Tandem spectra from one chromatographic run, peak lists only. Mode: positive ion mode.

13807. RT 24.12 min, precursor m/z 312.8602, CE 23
65.9149[17];182.9024[100];210.0818[15];312.8604[41]

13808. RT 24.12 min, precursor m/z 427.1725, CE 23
53.9115[20];88.1094[17];94.0340[19];386.0252[18];427.1723[100]

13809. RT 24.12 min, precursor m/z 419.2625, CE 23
87.8932[55];87.9535[59];145.0160[59];164.9876[59];282.9048[100];286.9092[62];350.8902[69]

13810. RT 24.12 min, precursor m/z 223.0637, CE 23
49.8028[15];69.1875[19];73.6261[18];90.3554[16];102.2158[16];106.2759[15];110.3379[18];134.2420[16];162.6856[18];190.2711[17];223.0634[100]

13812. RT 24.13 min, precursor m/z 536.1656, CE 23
61.9768[23];63.0572[23];85.0651[26];197.0068[28];281.0521[24];299.0617[100];344.9127[21];355.1733[23];359.0238[28];365.2136[25];415.0378[46];503.1097[40]

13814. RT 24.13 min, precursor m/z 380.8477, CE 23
50.0714[68];100.0309[72];202.1174[74];270.7340[69];312.8605[100];337.2001[69];344.3860[71]

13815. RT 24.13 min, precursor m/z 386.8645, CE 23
60.0565[77];64.9204[67];102.0705[69];193.2149[77];228.9358[84];318.8760[100];328.7595[76]

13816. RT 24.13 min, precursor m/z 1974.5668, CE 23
173.9206[94];284.2231[80];397.1469[93];410.1504[79];488.4047[79];548.1333[88];557.0753[93];567.5491[81];592.9896[90];928.8469[90];1117.7880[100];1822.4222[96]

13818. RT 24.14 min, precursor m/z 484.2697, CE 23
59.0756[63];80.0563[53];110.8522[69];170.8922[54];384.1432[56];484.2748[100]

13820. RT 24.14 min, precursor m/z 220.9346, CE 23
60.0925[23];63.8663[19];72.2511[20];90.9766[100];113.8307[25];118.3120[23]

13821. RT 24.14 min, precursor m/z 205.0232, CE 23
88.9780[18];89.0544[12];120.8896[12];205.0230[100]

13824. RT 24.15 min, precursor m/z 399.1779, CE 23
138.8768[3];181.9451[2];183.9387[3];331.8875[3];399.1777[100]

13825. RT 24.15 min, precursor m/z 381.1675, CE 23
71.9218[7];80.9878[8];166.9573[8];312.8600[16];344.9625[7];381.1674[100]

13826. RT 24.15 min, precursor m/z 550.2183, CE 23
162.1694[100];177.0784[85];220.1357[98];382.3677[94];439.5140[95]

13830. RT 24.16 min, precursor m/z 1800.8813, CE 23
153.1226[69];153.4160[70];174.2728[77];324.5625[72];1246.7834[91];1475.0829[100]

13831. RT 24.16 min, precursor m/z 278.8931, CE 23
59.7479[100];65.7524[99];80.9477[86];89.0399[97];103.3326[89];183.2563[88];266.4104[88]

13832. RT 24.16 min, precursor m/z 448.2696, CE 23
54.9804[92];55.8901[90];88.9782[95];228.1613[93];256.1534[98];296.8928[100];421.3568[94]

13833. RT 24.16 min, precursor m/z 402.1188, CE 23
62.9526[87];87.9819[92];248.1789[87];334.7307[100]

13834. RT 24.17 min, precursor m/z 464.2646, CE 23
51.0097[91];210.9733[81];220.2809[79];270.3138[91];321.8958[100]

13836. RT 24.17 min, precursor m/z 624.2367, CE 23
93.1293[82];267.9080[90];295.1043[93];377.6976[85];396.1769[100];459.9507[99]

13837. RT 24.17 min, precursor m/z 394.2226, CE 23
61.0849[76];68.8890[72];70.9579[91];73.0725[77];78.0196[73];136.9140[100];184.7927[87];333.1693[78]

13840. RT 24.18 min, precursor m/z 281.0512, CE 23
80.0072[39];82.1065[39];179.0481[39];227.0537[40];281.0515[100]

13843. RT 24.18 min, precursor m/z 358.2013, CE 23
58.8790[89];71.6546[100];73.7035[80];75.6047[75];78.3075[74];80.4718[81];108.4675[87];110.4147[79];129.7071[91];130.9391[80];149.2115[92];318.7859[82]

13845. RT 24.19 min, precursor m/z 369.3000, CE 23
63.0950[38];108.0130[27];140.8653[33];161.1031[28];289.9233[30];315.1713[33];369.3002[100]

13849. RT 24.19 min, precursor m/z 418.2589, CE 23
50.9804[55];85.1008[57];90.9766[67];91.9832[51];102.1120[53];130.1630[58];131.1309[56];285.8097[60];350.8938[100]

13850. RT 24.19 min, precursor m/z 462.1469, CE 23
63.8601[100];92.5669[96];202.6749[88];403.5186[85];448.8032[89]

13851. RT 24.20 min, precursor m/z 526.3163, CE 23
62.0430[88];74.9362[85];226.8662[94];511.5122[100]

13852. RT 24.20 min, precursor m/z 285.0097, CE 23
128.0753[99];212.1107[100]

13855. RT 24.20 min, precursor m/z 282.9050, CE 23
160.0879[100];257.1149[88]

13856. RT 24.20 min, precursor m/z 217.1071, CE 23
83.9541[18];120.8802[16];148.0538[18];167.1313[16];217.1066[100]

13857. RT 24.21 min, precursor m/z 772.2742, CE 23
85.8757[80];92.9571[79];185.9074[80];221.0844[92];276.3253[80];309.2291[78];530.9803[93];561.9346[100];584.2772[100];761.8062[80]

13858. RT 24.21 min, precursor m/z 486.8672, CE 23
64.3216[85];80.4457[99];118.2355[90];455.2078[100]

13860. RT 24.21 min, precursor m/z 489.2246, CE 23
81.9577[7];202.0655[11];270.7393[6];275.7401[7];393.4422[7];418.9964[10];423.9686[7];489.2251[100]

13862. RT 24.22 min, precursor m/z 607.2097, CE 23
77.9650[82];205.1890[89];376.3891[96];401.9961[100]

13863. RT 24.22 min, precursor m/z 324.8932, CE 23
65.1818[78];79.8346[80];80.0441[86];94.7857[86];138.7039[88];159.7141[90];169.8602[82];183.2040[78];197.6852[100]

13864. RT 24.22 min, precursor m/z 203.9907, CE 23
66.0874[15];77.0021[17];143.9198[16];203.9906[100]

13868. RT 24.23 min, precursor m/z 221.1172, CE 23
77.1572[6];78.4020[6];89.6338[6];90.9766[34];99.7564[7];116.6938[6];146.3390[6];172.3338[6];221.1171[100]

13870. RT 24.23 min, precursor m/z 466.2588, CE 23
92.8657[89];108.9575[88];326.3007[100];346.7863[92];379.2638[95]

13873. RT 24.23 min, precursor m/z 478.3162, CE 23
54.0380[92];64.0337[93];75.8835[87];97.0807[89];205.8115[100]

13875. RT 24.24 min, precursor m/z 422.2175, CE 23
61.6324[89];73.6581[80];86.3662[93];185.4216[83];270.5548[79];285.9931[84];311.0472[100]

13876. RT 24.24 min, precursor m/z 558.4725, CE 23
59.9206[70];60.8909[72];88.9785[100];343.0211[75]

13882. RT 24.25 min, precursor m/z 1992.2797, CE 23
208.1225[80];216.9046[93];255.2150[77];259.5272[91];426.5331[96];480.7210[89];483.8847[94];515.6685[89];604.4089[95];623.9553[97];693.5151[100];800.4000[96];1835.3394[98]

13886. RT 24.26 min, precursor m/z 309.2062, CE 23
69.9677[85];105.1413[80];122.8597[87];149.0237[83];210.1891[99];273.0021[100];279.3473[93]

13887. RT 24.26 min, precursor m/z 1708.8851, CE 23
190.8716[69];306.7786[81];523.0936[70];748.7264[100]

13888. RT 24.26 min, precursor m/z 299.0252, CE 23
51.0354[85];56.0851[85];88.9646[76];213.7687[84];225.1283[100]

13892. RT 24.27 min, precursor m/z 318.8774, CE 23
88.9782[85];103.8910[100];152.0609[80];152.1149[77]

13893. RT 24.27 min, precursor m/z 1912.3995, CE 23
299.0610[83];436.4487[77];495.6826[94];1105.8981[96];1208.1069[100];1263.6129[87]

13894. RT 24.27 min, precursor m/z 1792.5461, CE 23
174.2523[75];234.7424[75];268.4886[71];293.1119[86];340.2124[77];341.3374[72];387.9008[76];485.5331[77];693.3065[100]

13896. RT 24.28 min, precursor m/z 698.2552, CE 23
88.9781[57];122.1081[48];134.1068[48];220.8651[48];221.0846[78];239.0955[64];265.1369[51];295.1036[89];312.7000[49];356.3168[48];369.1226[100];390.7532[54];401.1349[55];433.7667[48];441.6949[46];493.4398[55];507.8205[49];626.9860[54]

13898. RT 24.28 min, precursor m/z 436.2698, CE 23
62.0359[89];139.8712[82];282.3537[87];299.7613[96];418.9580[100]

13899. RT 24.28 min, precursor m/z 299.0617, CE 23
52.9066[65];63.0376[61];99.9456[61];214.8583[62];216.2530[60];275.3349[63];280.9638[54];299.0612[100]

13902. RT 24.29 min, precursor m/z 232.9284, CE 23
57.0108[95];70.0383[78];116.1162[100];183.0549[90];183.1162[76];214.8635[79];229.1336[88]

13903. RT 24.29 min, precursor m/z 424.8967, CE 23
100.9444[100];109.8429[85];124.9572[100]

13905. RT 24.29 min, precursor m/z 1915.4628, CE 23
473.0626[98];486.2924[87];1286.3893[96];1729.3345[88];1759.0917[100]

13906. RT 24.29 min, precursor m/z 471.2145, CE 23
87.0996[20];93.0782[19];93.1315[22];192.1427[19];234.0388[24];471.2128[100]

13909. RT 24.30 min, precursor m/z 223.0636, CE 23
54.9168[17];89.9008[18];109.0655[18];169.0560[17];223.0641[100]

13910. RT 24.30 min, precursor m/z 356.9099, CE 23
51.4243[92];54.8041[71];56.2977[80];91.0574[100];98.4496[90];159.3997[80];159.7222[83];312.2355[84]

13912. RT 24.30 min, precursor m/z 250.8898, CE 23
74.0470[20];135.0802[33];203.0850[100]

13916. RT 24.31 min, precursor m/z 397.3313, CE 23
56.0091[59];82.1112[60];101.0982[57];153.0279[60];165.1546[67];202.0657[100];210.2590[62];254.1405[64]

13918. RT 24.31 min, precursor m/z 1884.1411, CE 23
158.2266[81];161.7121[83];173.3781[79];173.8655[84];193.4407[100];227.0800[81];246.5929[82];271.2351[77];276.9724[79];354.0548[81];549.8790[75];566.7656[85];740.4732[89];877.1406[87];1091.1001[86]

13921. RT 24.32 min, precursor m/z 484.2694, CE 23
85.1200[39];120.0562[42];318.9750[48];424.9022[43];444.4857[41];446.7838[41];484.2754[100]

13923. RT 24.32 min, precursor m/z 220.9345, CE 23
90.9766[100];101.0194[19];141.1323[22]

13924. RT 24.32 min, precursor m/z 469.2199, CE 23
52.0661[29];104.0929[24];106.8466[28];219.0772[27];248.8189[27];408.7116[27];469.2212[100]

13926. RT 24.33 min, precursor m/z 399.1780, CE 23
68.9592[3];149.0947[3];174.0147[3];207.0227[3];241.8796[3];346.1155[3];399.1776[100]

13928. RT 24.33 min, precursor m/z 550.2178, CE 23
93.9179[100];161.0991[94];272.0795[93];290.2761[92];354.8913[96];441.3851[93]

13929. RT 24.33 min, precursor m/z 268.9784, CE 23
90.9637[100];149.0321[81];260.8231[85];264.1522[76];268.9799[84]

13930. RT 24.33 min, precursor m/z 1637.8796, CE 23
154.8624[79];167.5397[84];188.9249[82];194.4407[100];212.3817[88];222.0504[80];273.8816[90];275.7364[83];405.4974[86];429.4150[97];518.8602[91];521.1366[88];536.5928[96];747.9326[83];1211.7412[94]

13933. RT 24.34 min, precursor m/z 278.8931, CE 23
61.4413[74];66.5090[98];66.5623[84];88.8674[76];101.4308[80];103.6868[76];119.1849[100];138.5870[84];139.3257[92];157.4547[97];169.2392[85];197.1844[95];237.5467[98];256.6291[97]

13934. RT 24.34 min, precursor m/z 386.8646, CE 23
56.1787[95];65.5871[75];66.7625[78];81.2836[78];86.4963[81];94.2611[92];100.5362[91];111.3213[80];131.0564[90];149.6983[100];179.7001[79];193.6512[92];208.3860[85];308.4201[97];318.8750[88];336.9733[76]

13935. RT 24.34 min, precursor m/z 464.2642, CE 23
127.0219[74];237.8195[76];369.2564[100];369.2827[89];442.0314[81]

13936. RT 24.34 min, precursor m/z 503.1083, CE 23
56.9721[29];99.9519[32];107.8629[32];149.0451[56];179.1803[34];208.9654[32];221.0853[33];222.9147[29];228.8404[32];281.0518[50];299.0616[99];335.0060[37];415.0365[100];446.0404[33];479.1600[33]

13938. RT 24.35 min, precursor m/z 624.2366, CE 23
120.0932[78];167.2133[69];170.9554[71];207.0353[79];225.0435[100];239.0953[90];246.8713[82]

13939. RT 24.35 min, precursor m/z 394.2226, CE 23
75.9058[78];119.0070[100];348.1274[83]

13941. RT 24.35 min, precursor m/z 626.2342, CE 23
72.1244[66];85.1337[67];117.5608[70];121.0278[81];122.6815[76];134.8292[85];137.4145[75];166.5376[68];207.3691[100];221.3804[72]

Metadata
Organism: Homo sapiens
Instrument: Thermo Orbitrap Exploris 240
Study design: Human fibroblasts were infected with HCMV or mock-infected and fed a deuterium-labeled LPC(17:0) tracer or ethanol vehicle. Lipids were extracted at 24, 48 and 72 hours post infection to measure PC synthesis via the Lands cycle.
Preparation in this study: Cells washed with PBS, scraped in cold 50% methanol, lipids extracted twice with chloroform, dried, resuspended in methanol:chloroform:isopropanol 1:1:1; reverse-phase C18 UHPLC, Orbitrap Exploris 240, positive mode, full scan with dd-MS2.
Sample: material: cultured fibroblast cells; treatment: HCMV infection (TB40/E-GFP); time: 72 hours post infection; strain: HFF-hTERT fibroblasts
Study: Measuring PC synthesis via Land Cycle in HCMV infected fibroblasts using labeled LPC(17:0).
